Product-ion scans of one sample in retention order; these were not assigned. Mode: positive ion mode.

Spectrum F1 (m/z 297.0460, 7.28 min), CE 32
#m/z  Height
73.0468  23
91.0574  11
225.0421  12
261.1368  7
265.0190  32
266.9920  28
281.0509  74
283.0306  94
285.0446  11
297.0471  100

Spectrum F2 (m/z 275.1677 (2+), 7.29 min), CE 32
#m/z  Height
110.0712  16
206.1585  17
220.1573  39
229.1627  41
229.6616  13
243.1608  20
252.1649  100
252.6649  29
260.8951  21
275.1685  60

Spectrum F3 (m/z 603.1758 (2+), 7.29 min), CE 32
#m/z  Height
86.0965  17
110.0716  16
136.0758  15
223.1080  28
251.1037  10
460.2819  25
585.3281  19
603.1697  100
1183.3652  25
1184.3385  12

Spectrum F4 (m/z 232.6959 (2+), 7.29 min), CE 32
#m/z  Height
85.0283  46
155.0382  32
173.0496  59
183.9131  48
201.0464  100
205.0111  25
215.1790  20
217.9549  23
219.0237  62
224.1819  44

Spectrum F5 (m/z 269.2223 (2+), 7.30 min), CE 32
#m/z  Height
84.0810  65
112.1127  99
123.0411  35
128.1130  28
129.1393  100
181.0830  44
203.2238  36
251.7048  33
260.2071  44
260.7115  36

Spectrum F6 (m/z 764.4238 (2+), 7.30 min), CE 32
#m/z  Height
110.0715  49
129.1026  100
147.0767  66
185.1651  83
213.1602  50
243.1432  51
257.1221  51
517.2750  77
616.3422  89
715.4072  53

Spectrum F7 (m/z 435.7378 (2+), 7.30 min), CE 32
#m/z  Height
72.0809  100
113.0708  32
168.0567  29
169.0608  25
170.0550  61
212.1398  82
240.1339  37
403.2307  34
532.2734  39
631.3428  72

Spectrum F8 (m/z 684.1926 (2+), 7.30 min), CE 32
#m/z  Height
110.0713  5
120.0813  2
129.1021  3
130.0497  2
136.0760  2
177.0573  2
684.1917  100
1344.7271  2
1345.3827  23
1346.3831  14

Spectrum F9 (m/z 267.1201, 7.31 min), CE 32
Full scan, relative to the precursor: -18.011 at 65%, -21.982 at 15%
#m/z  Height
81.0706  8
84.0810  11
112.1123  10
209.0816  8
222.9961  8
249.1122  7
258.1763  9
267.1191  100

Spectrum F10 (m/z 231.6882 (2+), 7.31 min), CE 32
#m/z  Height
83.0861  32
84.9602  28
85.0287  72
143.0708  32
173.1313  59
183.9118  100
199.0233  31
201.9235  28
217.0337  55
217.9541  56

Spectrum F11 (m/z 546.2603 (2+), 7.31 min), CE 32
#m/z  Height
84.0801  16
86.0962  26
112.1116  29
120.0813  100
261.0602  16
267.1332  25
399.2000  40
399.6985  15
615.2427  40
825.3775  35

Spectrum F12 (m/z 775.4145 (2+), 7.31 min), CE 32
#m/z  Height
110.0712  93
120.0810  34
129.1029  46
136.0762  34
159.0478  30
235.1446  29
757.0469  18
763.3578  21
768.6966  16
775.4030  100

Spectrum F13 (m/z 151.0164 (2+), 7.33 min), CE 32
#m/z  Height
56.9425  12
72.9372  34
74.9528  14
86.9533  23
88.9685  40
90.9478  20
102.9478  15
104.9634  100
118.9429  13
118.9790  22

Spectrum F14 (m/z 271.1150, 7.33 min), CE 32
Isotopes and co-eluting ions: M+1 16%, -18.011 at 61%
#m/z  Height
84.0809  26
84.9604  20
197.0800  57
200.9164  25
256.9069  35
271.1147  100

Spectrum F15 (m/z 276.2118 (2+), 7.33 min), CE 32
#m/z  Height
58.0653  29
84.0808  34
112.1121  66
120.0808  43
208.8839  21
231.1136  16
244.7005  30
253.2073  23
267.7020  40
276.2158  100

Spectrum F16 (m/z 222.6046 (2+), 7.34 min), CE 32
#m/z  Height
207.0323  7
209.0111  3
225.0430  100
225.0933  1
225.1197  2
227.0219  10

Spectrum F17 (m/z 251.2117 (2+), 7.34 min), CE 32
#m/z  Height
84.0809  33
188.9689  47
193.0838  80
206.9810  70
214.1701  35
218.9813  43
236.9918  47
242.6983  100
251.2126  65
373.2845  37

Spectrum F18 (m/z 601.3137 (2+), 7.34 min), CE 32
#m/z  Height
84.0447  18
84.0809  22
86.0965  100
110.0715  22
120.0810  54
129.1024  40
136.0758  46
223.1074  16
637.8162  17
687.3514  17

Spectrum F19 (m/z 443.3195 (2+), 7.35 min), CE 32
#m/z  Height
84.0814  33
103.0392  61
112.1121  46
129.1382  13
147.0656  12
416.7929  17
425.8069  17
434.3109  66
434.8205  40
443.3247  100

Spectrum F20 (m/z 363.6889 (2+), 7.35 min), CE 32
#m/z  Height
72.7152  95
104.5563  75
494.0810  100
652.1234  100

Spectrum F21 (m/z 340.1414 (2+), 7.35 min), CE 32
#m/z  Height
55.1560  52
84.0808  100
112.1128  67
129.1389  58
143.1534  56

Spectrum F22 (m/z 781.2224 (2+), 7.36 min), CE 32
#m/z  Height
110.0714  5
120.0812  3
129.1025  3
159.0479  3
781.2154  100
1042.4670  3
1521.4309  3
1539.4298  16
1540.4243  13
1541.4282  8

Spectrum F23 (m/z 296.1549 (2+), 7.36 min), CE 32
#m/z  Height
110.0716  15
112.1121  12
195.8763  12
201.8644  12
249.1001  13
267.1093  15
281.0536  24
281.9131  20
283.0318  27
299.0619  100

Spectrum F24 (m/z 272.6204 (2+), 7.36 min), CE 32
#m/z  Height
60.0810  4
85.0285  100
86.0322  3
111.0806  28
129.0910  15
144.1016  3
202.9123  3
213.1123  62
214.1155  7
258.9001  6

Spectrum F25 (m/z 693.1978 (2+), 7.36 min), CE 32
#m/z  Height
110.0717  41
120.0811  100
136.0752  26
176.1076  35
221.1298  32
230.1129  22
681.6705  20
801.4066  22
915.9504  36
1363.4004  26

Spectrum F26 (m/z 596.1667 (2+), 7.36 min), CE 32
#m/z  Height
84.0447  34
84.0805  26
86.0965  100
110.0716  40
120.0802  29
129.1020  35
136.0758  45
185.1643  25
223.1081  59
1169.3207  29

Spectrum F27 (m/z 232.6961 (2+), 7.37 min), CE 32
#m/z  Height
85.0283  34
155.0387  21
173.0492  57
183.9124  42
201.0470  77
205.0105  23
215.1776  24
219.0234  57
224.1833  100
224.6841  26

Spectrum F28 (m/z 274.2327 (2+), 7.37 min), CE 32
#m/z  Height
58.0657  22
84.0808  29
112.1129  36
156.0777  16
237.1930  14
259.9033  13
260.8985  14
265.7195  100
266.2221  37
419.3258  23

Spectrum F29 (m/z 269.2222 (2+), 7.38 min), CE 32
#m/z  Height
84.0812  14
112.1122  62
129.1389  100
203.2230  68
251.7047  14
260.2164  17
260.7132  10
281.1915  9
299.2027  18
317.2127  16

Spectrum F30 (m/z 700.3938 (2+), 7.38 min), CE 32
#m/z  Height
101.0710  69
129.1021  96
147.0766  51
185.1646  100
213.1601  53
226.1198  49
243.1428  40
275.1710  49
389.2160  63
488.2878  74

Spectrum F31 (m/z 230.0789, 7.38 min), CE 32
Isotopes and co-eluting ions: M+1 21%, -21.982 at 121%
#m/z  Height
84.0806  5
219.8755  5
230.0781  100

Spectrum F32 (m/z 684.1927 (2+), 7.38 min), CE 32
#m/z  Height
110.0717  5
116.0706  3
129.1026  3
136.0756  4
677.3362  2
684.1902  100
866.4645  4
930.4775  3
1345.3762  21
1346.3772  13

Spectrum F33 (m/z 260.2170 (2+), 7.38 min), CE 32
#m/z  Height
170.0546  100
183.9122  9
185.9286  7
188.0649  14
203.9390  7
213.9597  8
227.9342  7
231.9724  7
242.1140  9
251.7037  11

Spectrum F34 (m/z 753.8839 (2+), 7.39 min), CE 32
#m/z  Height
110.0717  100
120.0811  29
129.1027  29
130.0491  18
136.0756  69
147.0765  19
159.0486  42
177.0593  17
320.1253  15
753.8858  17

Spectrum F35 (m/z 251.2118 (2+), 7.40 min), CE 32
#m/z  Height
112.1121  29
188.9696  60
193.0833  25
206.9804  100
214.1690  27
218.9799  51
236.9919  79
242.6989  72
251.2120  42
373.2831  25

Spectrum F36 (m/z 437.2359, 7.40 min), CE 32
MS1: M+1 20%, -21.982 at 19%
#m/z  Height
437.2359  100
437.5161  1

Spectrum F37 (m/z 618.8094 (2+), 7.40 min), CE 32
#m/z  Height
86.0965  54
129.1023  42
136.0760  26
217.0820  44
244.1342  25
245.0770  100
358.1616  67
471.2478  23
667.3054  38
766.3769  22

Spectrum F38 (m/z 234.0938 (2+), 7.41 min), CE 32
#m/z  Height
130.4538  31
145.0502  100
161.0645  62
183.0774  74
201.9498  32
202.0496  47
205.0912  71
216.1848  44
217.1070  42
220.0672  68

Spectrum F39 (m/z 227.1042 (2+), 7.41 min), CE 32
#m/z  Height
84.0808  18
84.9600  12
127.1232  15
139.1237  8
183.0791  12
195.1187  15
205.0908  19
212.9451  11
227.1029  100
228.9976  9

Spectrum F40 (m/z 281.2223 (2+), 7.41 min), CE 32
#m/z  Height
112.1117  12
191.1059  10
238.9498  10
248.9683  11
263.2126  12
266.9275  8
272.2166  21
283.0297  16
299.0612  100
300.0621  9

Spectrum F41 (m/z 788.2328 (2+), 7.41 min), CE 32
#m/z  Height
110.0715  18
120.0807  5
129.1025  8
136.0759  5
159.0475  4
783.3680  3
788.2226  100
1553.4348  20
1554.4341  19
1555.4189  12

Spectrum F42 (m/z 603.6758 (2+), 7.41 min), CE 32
#m/z  Height
84.0446  23
86.0965  52
110.0714  46
129.1019  19
136.0753  22
460.2797  22
585.3295  19
603.6713  100
1183.3700  32
1184.3451  23

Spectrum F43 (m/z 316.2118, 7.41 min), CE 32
#m/z  Height
84.0816  18
85.9149  13
95.0852  44
112.1129  14
113.0960  37
186.0255  20
302.0569  14
302.7810  16
307.7110  23
316.2154  100

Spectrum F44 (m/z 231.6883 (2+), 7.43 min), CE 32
#m/z  Height
72.0812  32
83.0860  37
85.0290  54
112.1122  30
143.0715  33
173.1309  76
183.9124  100
199.9449  34
217.0330  65
217.9542  58

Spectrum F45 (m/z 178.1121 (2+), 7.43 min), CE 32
#m/z  Height
72.9374  12
84.9598  36
88.0218  37
127.9563  16
132.9588  14
145.9676  31
163.9780  20
170.0975  15
170.6000  23
178.1126  100

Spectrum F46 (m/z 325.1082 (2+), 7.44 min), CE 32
#m/z  Height
58.0650  46
84.0804  61
112.1122  89
202.8716  100
218.8691  58
220.8851  76
250.0879  38
288.7018  57
296.9571  41
627.2161  77

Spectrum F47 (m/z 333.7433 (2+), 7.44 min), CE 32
#m/z  Height
58.0655  22
84.0812  40
112.1122  61
129.1392  14
136.0623  22
296.7002  17
325.2325  41
325.7339  14
333.7440  100
538.3493  13

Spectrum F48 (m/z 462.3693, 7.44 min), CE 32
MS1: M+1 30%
#m/z  Height
70.0656  48
72.0812  50
84.0806  59
110.0705  64
112.1125  88
120.0819  43
129.1391  62
219.1400  81
302.8167  44
388.2816  100

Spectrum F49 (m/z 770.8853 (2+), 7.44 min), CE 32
#m/z  Height
110.0715  100
112.1127  28
129.1030  14
129.1388  34
159.0464  32
177.0586  14
195.0878  15
752.1306  13
766.1413  12
766.4016  12

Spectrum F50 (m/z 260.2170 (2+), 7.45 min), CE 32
#m/z  Height
58.0654  23
84.0808  22
98.0966  12
112.1122  37
213.9600  12
242.6994  12
251.7040  100
252.2061  27
260.2178  90
391.2948  11

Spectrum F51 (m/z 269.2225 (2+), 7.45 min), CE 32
#m/z  Height
84.0810  39
84.9593  26
112.1126  67
129.1385  100
203.2243  47
222.8976  17
251.1956  22
251.7072  16
260.2132  21
260.7157  20

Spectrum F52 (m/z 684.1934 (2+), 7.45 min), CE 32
#m/z  Height
110.0714  2
129.1028  1
149.4764  1
159.0475  1
171.0322  1
171.1591  1
684.1930  100
1327.3838  1
1345.3862  21
1346.3845  13

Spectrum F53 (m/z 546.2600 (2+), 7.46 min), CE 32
#m/z  Height
86.0965  21
110.0718  17
120.0813  100
159.0485  18
261.0625  16
267.1362  29
399.1981  37
537.2533  15
615.2460  39
825.3779  36

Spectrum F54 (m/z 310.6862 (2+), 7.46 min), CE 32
#m/z  Height
84.0443  27
110.0718  18
130.0502  41
233.1653  20
247.1617  25
256.1680  22
270.1646  23
287.6835  49
288.1871  20
310.6859  100

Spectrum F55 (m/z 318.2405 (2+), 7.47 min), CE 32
#m/z  Height
58.0656  30
84.0811  30
151.6340  37
156.0767  50
159.0934  31
218.8690  45
220.8808  38
301.1543  40
309.7248  28
318.2426  100

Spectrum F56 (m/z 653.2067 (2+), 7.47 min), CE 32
#m/z  Height
110.0714  95
120.0803  27
129.1018  44
136.0739  32
159.0475  100
177.0574  41
261.0606  77
335.0966  61
493.1409  30
641.5464  29

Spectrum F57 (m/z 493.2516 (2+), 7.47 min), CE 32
#m/z  Height
72.0809  100
113.0707  33
212.1399  96
240.1337  56
251.1372  20
261.0601  18
532.2721  75
647.3022  53
746.3729  68
747.3671  19

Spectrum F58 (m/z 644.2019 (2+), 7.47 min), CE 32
#m/z  Height
110.0714  100
129.1022  42
136.0752  31
159.0472  58
177.0578  32
261.0604  50
335.0960  42
640.1023  30
640.3046  33
703.2825  29

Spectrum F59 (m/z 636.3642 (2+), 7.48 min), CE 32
#m/z  Height
101.0710  59
110.0716  32
129.1024  48
136.0759  34
185.1649  100
213.1596  52
261.1558  47
360.2251  36
521.2838  38
931.5102  42

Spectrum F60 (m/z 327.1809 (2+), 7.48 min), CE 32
#m/z  Height
107.0494  13
119.0490  16
123.0440  30
147.0438  19
165.0540  26
281.1755  36
304.1778  86
304.6798  30
327.1817  100
334.2376  27

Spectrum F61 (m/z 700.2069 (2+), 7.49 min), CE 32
#m/z  Height
110.0717  15
112.1115  4
129.1022  9
136.0757  6
159.0458  4
172.6381  3
199.0720  3
700.2007  100
1377.4283  20
1378.3678  11

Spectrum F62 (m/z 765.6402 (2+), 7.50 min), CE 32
#m/z  Height
110.0712  100
120.0812  51
129.1027  46
136.0751  32
159.0484  20
195.0871  19
226.1205  14
245.0786  17
761.1325  15
765.6433  48

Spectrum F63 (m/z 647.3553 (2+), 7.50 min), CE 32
#m/z  Height
101.0707  9
110.0715  32
120.0812  15
129.1023  19
136.0756  8
159.0473  7
185.1646  11
642.0491  9
647.3513  100
953.4781  8

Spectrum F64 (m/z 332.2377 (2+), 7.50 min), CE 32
#m/z  Height
84.0813  84
98.0971  37
112.1127  100
129.1388  64
225.1214  32
293.2212  56
294.2219  35
332.2336  41

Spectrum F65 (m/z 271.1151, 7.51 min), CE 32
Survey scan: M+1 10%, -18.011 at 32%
#m/z  Height
84.0804  4
84.9594  6
129.1379  5
197.0779  6
200.9154  6
203.2215  3
228.9096  5
256.9047  11
257.9070  4
271.1136  100

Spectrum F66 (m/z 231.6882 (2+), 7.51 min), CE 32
#m/z  Height
72.0812  30
83.0856  64
85.0282  53
143.0714  33
173.1308  70
183.9125  100
199.0240  30
199.9445  27
217.0316  54
217.9541  46

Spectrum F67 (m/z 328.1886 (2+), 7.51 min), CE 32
#m/z  Height
119.0496  17
123.0441  26
147.0442  16
165.0551  21
282.1836  48
282.6857  18
305.1856  90
305.6878  31
328.1892  100
336.2524  21

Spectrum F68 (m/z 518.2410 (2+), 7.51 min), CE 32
#m/z  Height
105.0660  39
171.0765  39
188.0709  81
203.0662  59
205.0975  69
509.2351  36
518.2484  72
603.3232  79
732.3666  100
833.4185  44

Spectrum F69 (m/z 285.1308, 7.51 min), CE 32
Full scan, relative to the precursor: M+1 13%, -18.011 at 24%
#m/z  Height
70.0983  9
84.0810  9
84.9604  22
123.0414  59
197.0783  56
211.0946  13
238.8732  13
242.9281  14
256.8856  11
285.1318  100

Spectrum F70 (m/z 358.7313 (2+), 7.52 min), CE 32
#m/z  Height
74.0598  18
86.0965  39
101.0709  14
129.1024  18
147.1130  24
187.1442  100
215.1385  36
243.1350  19
260.1967  18
502.3231  35

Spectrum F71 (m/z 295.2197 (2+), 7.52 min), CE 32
#m/z  Height
84.0810  56
208.8844  55
236.8807  58
248.9010  55
250.8943  70
259.1435  100
268.9034  46
273.2283  58
281.9131  64
295.2230  60

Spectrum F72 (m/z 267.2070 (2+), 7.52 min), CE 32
#m/z  Height
84.0798  26
112.1122  77
130.3447  28
258.6944  71
267.2061  100
302.7953  30

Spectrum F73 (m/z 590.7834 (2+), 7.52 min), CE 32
#m/z  Height
86.0964  58
110.0713  59
120.0808  32
129.1023  30
156.0764  37
212.1394  54
240.1335  31
568.7897  100
569.2900  63
897.4434  33

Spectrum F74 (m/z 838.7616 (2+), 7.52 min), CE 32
#m/z  Height
120.0653  42
129.1025  100
136.0753  35
189.0868  46
207.0965  52
267.1070  28
514.2260  54
570.7701  28
756.1292  47
944.9120  75

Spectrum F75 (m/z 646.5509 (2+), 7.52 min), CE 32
#m/z  Height
101.0710  18
102.0548  19
110.0717  100
120.0811  50
129.1023  35
136.0753  38
159.0479  13
195.0873  16
642.1158  16
646.5517  18

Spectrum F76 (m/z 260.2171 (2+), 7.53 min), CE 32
#m/z  Height
58.0654  23
84.0811  22
112.1121  37
185.9269  18
203.9411  23
213.9606  27
231.9704  20
251.7038  100
252.2041  36
260.2208  86

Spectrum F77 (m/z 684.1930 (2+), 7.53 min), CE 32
#m/z  Height
101.0704  4
110.0714  14
120.0797  4
129.1015  9
136.0760  6
159.0472  6
177.0584  4
684.1864  100
1345.4043  18
1346.4310  12

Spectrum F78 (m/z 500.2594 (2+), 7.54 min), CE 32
#m/z  Height
72.0809  100
113.0710  32
114.0549  16
195.1132  16
212.1395  99
240.1341  57
532.2715  36
661.3161  46
760.3838  86
761.3818  22

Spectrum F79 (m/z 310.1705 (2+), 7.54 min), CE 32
#m/z  Height
85.0289  14
110.0711  37
130.0500  16
156.0772  24
204.6372  26
278.1627  12
287.1677  94
287.6684  25
296.9161  15
310.1674  100

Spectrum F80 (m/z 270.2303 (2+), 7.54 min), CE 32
#m/z  Height
84.0805  38
112.1123  96
129.1390  95
165.9700  56
178.9796  100
203.2234  54
237.9958  49
238.9984  56
256.9040  67
261.2228  66

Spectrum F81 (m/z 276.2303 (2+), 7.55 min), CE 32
#m/z  Height
84.0810  15
98.5935  19
112.1123  21
120.0805  13
258.7145  18
267.2205  13
267.7177  100
268.2177  32
276.2316  96
494.3966  13

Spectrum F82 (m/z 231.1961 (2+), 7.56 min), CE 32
#m/z  Height
57.0702  10
72.0806  12
112.1122  48
129.1390  81
173.1303  17
203.1072  24
203.2232  40
217.0330  18
259.1691  100
260.1725  12

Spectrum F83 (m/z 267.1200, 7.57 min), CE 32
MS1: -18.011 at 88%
#m/z  Height
84.0808  7
98.9768  6
112.1133  10
267.1218  100

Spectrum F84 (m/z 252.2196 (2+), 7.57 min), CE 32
#m/z  Height
58.0656  32
84.0809  49
84.9595  38
112.1128  72
237.9935  50
243.2000  55
243.7052  57
252.2167  100
288.5096  28
302.7687  41

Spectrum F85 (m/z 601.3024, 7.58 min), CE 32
#m/z  Height
72.0811  31
84.0446  32
84.0806  31
86.0963  100
110.0715  84
129.1021  51
134.9003  29
136.0750  33
219.9953  31
426.8657  40

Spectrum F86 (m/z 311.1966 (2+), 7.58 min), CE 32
#m/z  Height
84.0806  39
112.1134  44
208.8852  68
218.8680  42
284.8804  43
287.6864  35
288.1903  39
296.9175  100
302.7424  39
302.8104  35

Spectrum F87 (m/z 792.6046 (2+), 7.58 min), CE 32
#m/z  Height
110.0714  100
120.0814  32
129.1022  45
136.0762  36
159.0473  35
177.0573  19
195.0875  30
776.5927  14
788.0953  18
792.6093  31

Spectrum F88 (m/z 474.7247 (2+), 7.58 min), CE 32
#m/z  Height
84.0443  30
86.0963  35
144.0656  100
188.0711  69
189.0878  91
199.0701  34
205.0965  30
217.0823  38
603.3278  53
732.3644  73

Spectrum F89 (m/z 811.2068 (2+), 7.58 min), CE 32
#m/z  Height
120.0812  6
129.1024  7
136.0760  5
159.0485  6
195.0846  3
800.9033  3
811.2004  100
1599.3904  17
1600.3947  16
1601.4048  9

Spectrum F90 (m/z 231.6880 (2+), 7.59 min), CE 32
#m/z  Height
85.0285  48
112.1122  72
129.1388  88
143.0708  25
173.1310  44
183.9122  57
203.1069  26
203.2228  36
217.0319  46
259.1692  100

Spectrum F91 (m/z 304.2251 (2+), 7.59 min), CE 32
#m/z  Height
58.0653  30
84.0809  79
85.0286  59
112.1127  87
129.1390  56
149.6465  37
158.1597  100
218.8688  31
275.1291  50
315.3091  27

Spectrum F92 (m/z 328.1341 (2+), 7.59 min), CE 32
#m/z  Height
84.0443  11
84.0809  9
86.0965  59
112.1119  8
210.0544  6
319.6218  9
328.1334  100
383.0899  7
411.0762  6
542.1796  13

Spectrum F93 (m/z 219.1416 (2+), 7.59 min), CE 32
#m/z  Height
153.0845  9
161.0096  10
173.0500  15
175.0019  11
187.0016  33
190.9949  12
191.0607  8
201.0473  11
205.0123  100
206.9802  9

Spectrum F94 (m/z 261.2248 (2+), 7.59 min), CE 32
#m/z  Height
58.0655  31
84.0811  21
112.1121  46
174.9736  29
219.0157  20
252.2073  47
252.7119  100
253.2146  33
261.2266  95
393.3118  15

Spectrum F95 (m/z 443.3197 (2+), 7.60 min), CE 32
#m/z  Height
84.0806  48
97.7173  25
110.0720  50
112.1117  100
129.1395  36
416.3071  56
416.8042  39
425.3067  83
425.8092  52
434.3183  58

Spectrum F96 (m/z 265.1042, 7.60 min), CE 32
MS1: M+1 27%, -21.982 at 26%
#m/z  Height
84.9595  24
172.9723  18
190.9860  23
191.0685  29
202.9843  50
220.9973  74
232.9950  24
237.9106  23
251.0073  37
265.1045  100

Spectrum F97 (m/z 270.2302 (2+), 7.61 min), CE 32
#m/z  Height
84.0808  11
112.1119  62
129.1388  100
130.1422  9
203.2234  81
252.2155  10
270.2325  9
283.2050  10
301.2138  28
319.2279  10

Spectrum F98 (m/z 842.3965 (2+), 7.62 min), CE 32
#m/z  Height
156.0770  13
175.1192  10
201.1235  63
229.1184  59
312.1778  10
328.1864  45
441.2709  16
842.3892  100
1130.4417  16
1243.5190  16

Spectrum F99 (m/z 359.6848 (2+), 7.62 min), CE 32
#m/z  Height
74.0602  11
84.0443  6
86.0965  100
119.0815  12
132.1022  46
195.0762  5
230.1137  17
245.0793  5
345.1393  11
474.1810  9

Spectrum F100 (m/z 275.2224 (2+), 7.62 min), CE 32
#m/z  Height
58.0657  14
84.0810  12
98.5938  24
112.1121  25
257.7052  17
260.9023  25
266.2190  14
266.7094  100
267.2129  26
275.2228  67

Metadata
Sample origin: Homo sapiens
MS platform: Thermo Q Exactive HF-X Orbitrap
Sample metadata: clinical group: low semen quality; birth outcome: Not-live birth; material: seminal plasma; seminal quality: LSQ; chromatography: Reversed phase; Acquity UPLC HSS T3 C18 (100 x 2.1mm, 1.8um)
Title: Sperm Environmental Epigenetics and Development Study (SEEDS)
